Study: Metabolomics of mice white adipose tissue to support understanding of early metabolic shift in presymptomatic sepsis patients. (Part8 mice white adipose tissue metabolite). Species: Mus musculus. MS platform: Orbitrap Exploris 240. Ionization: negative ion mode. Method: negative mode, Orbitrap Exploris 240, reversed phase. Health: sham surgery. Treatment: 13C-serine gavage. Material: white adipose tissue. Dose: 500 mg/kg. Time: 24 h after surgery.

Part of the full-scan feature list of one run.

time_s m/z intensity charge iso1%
84 349.868 6.3e4 - -
84 196.941 5.8e4 - -
84 313.953 5.6e4 - -
84 138.860 5.5e4 - -
84 105.019 5.3e4 - -
84 146.082 3.1e5 - -
84 126.881 2.4e5 - -
84 136.910 1.2e5 - -
84 246.110 1.1e5 - -
84 246.955 5.5e4 - -
84 138.907 5.1e4 - -
85 261.073 2.5e5 1 11
85 263.002 1.7e5 - -
85 184.986 1.4e5 - -
85 348.859 1.1e5 - -
85 180.900 9.1e4 - -
85 166.975 6.1e4 - -
86 259.023 1.5e5 - -
86 199.805 1.2e5 - -
86 254.976 1.0e5 - -
86 402.200 9.7e4 - -
86 255.840 8.6e4 - -
86 237.924 8.5e4 - -
86 296.910 7.0e4 - -
86 238.858 5.4e4 - -
86 227.895 2.8e5 - -
86 233.078 2.4e5 1 12
86 219.846 2.2e5 - -
86 333.932 2.1e5 - -
86 219.863 1.6e5 - -
86 245.043 1.6e5 - -
86 347.911 1.5e5 - -
86 323.060 1.3e5 - -
86 335.929 1.2e5 - -
86 297.955 1.0e5 - -
86 343.995 9.9e4 - -
86 349.908 9.3e4 - -
86 235.039 8.7e4 - -
86 209.067 8.2e4 - -
86 253.843 7.7e4 - -
86 329.900 7.4e4 - -
87 287.052 9.3e4 - -
88 380.924 2.3e5 - -
88 382.921 2.0e5 - -
88 219.099 1.6e5 - -
88 133.992 1.6e5 - -
88 203.067 1.0e5 - -
88 283.942 8.1e4 - -
88 384.918 5.9e4 - -
88 302.147 5.4e4 - -
88 119.035 3.9e5 - -
88 159.078 3.5e5 - -
88 266.088 3.1e5 - -
88 308.971 3.0e5 1 13
88 319.000 2.3e5 - -
88 259.986 2.3e5 - -
88 160.062 1.5e5 - -
88 101.024 1.5e5 - -
88 417.917 1.1e5 - -
88 239.930 9.6e4 - -
88 249.957 9.0e4 - -
88 267.994 8.0e4 - -
88 241.926 5.9e4 - -
89 324.094 3.6e5 - -
89 354.976 2.5e5 1 13
89 103.004 2.1e5 - -
89 365.005 1.6e5 1 12
89 336.052 6.5e4 - -
90 275.054 1.0e5 - -
90 353.070 5.2e4 - -
90 237.934 2.8e5 - -
90 275.908 2.6e5 - -
90 247.962 1.4e5 - -
90 149.046 8.6e4 - -
91 205.840 3.9e5 - -
91 207.837 3.9e5 - -
91 197.808 2.8e5 - -
91 565.048 2.5e5 1 23
91 195.811 2.5e5 - -
91 197.902 2.2e5 - -
91 163.847 1.8e5 - -
91 183.848 1.8e5 - -
91 347.911 1.6e5 - -
91 161.850 1.5e5 - -
91 209.834 1.4e5 - -
91 99.009 1.4e5 - -
91 185.845 1.4e5 - -
91 229.874 1.4e5 - -
91 221.842 1.3e5 - -
91 178.880 1.1e5 - -
91 329.901 1.1e5 - -
91 349.908 1.1e5 - -
91 180.973 1.1e5 - -
91 159.869 1.0e5 - -
91 187.873 9.1e4 - -
91 134.988 8.6e4 - -
91 129.867 8.2e4 - -
91 123.902 7.5e4 - -
91 199.899 7.0e4 - -
91 179.936 6.8e4 - -
91 189.871 6.1e4 - -
91 265.851 5.7e4 - -
91 213.873 5.4e4 - -
91 231.871 5.2e4 - -
92 100.934 1.3e5 - -
92 228.846 1.3e5 - -
92 238.875 1.3e5 - -
92 148.879 1.0e5 - -
92 311.934 1.0e5 - -
92 230.843 9.9e4 - -
92 304.869 9.4e4 - -
92 331.897 7.8e4 - -
92 239.903 7.7e4 - -
92 173.926 7.7e4 - -
92 323.023 7.6e4 - -
92 293.924 7.5e4 - -
92 248.904 6.8e4 - -
92 223.902 6.7e4 - -
92 153.913 5.9e4 - -
92 302.055 2.7e5 - -
92 337.039 1.0e5 - -
93 274.105 3.5e5 - -
93 203.067 2.9e5 - -
93 261.073 2.8e5 - -
93 159.077 2.6e5 - -
93 243.062 2.4e5 - -
93 244.167 2.2e5 - -
93 145.062 2.2e5 - -
93 248.071 2.0e5 - -
93 188.942 1.8e5 - -
93 229.987 1.5e5 - -
93 170.941 1.3e5 - -
93 229.937 1.2e5 - -
93 185.057 1.2e5 - -
93 157.931 1.1e5 - -
93 205.035 1.0e5 - -
93 274.985 1.0e5 - -
93 304.079 9.2e4 - -
93 87.009 8.1e4 - -
93 314.043 7.5e4 - -
93 160.062 6.4e4 - -
93 189.940 6.0e4 - -
94 229.048 3.5e5 - -
94 175.025 3.0e5 - -
94 219.015 2.7e5 - -
94 237.025 1.9e5 - -
94 250.003 1.7e5 - -
94 331.948 1.7e5 1 22
94 83.014 1.5e5 - -
94 355.009 1.4e5 - -
94 162.982 1.3e5 - -
94 113.989 1.3e5 - -
94 145.014 1.3e5 - -
94 295.031 9.2e4 - -
94 101.024 8.9e4 - -
94 479.000 8.4e4 - -
94 128.035 7.6e4 - -
94 147.030 6.8e4 - -
94 103.004 6.7e4 - -
94 313.937 5.4e4 - -
94 383.047 3.8e5 1 15
94 102.949 2.8e5 - -
94 236.005 1.7e5 - -
94 272.934 1.1e5 - -
94 73.029 7.0e4 - -
94 400.945 6.8e4 - -
94 290.945 6.7e4 - -
95 435.958 2.0e5 - -
95 471.935 1.7e5 1 15
95 289.937 1.4e5 - -
95 306.989 1.4e5 - -
95 335.942 1.0e5 - -
95 417.948 8.2e4 - -
95 278.994 5.6e4 - -
96 317.882 3.9e5 - -
96 115.004 2.2e5 - -
96 351.861 1.0e5 - -
96 353.858 9.1e4 - -
96 453.924 8.2e4 - -
96 358.045 5.2e4 - -
97 125.018 2.4e5 - -
97 228.081 1.5e5 - -
97 606.075 1.1e5 1 23
97 319.878 6.1e4 - -
97 241.012 5.7e4 - -
97 169.008 5.4e4 - -
97 297.874 5.1e4 - -
98 319.028 5.5e4 - -
98 99.009 3.9e5 - -
98 162.839 3.4e5 1 3
98 160.842 3.3e5 - -
98 325.913 1.8e5 1 11
98 183.848 6.4e4 - -
98 187.861 6.2e4 - -
100 219.845 2.0e5 - -
100 279.908 1.7e5 1 10
100 221.842 1.4e5 - -
100 255.822 1.1e5 - -
100 257.819 1.0e5 - -
100 329.900 7.3e4 - -
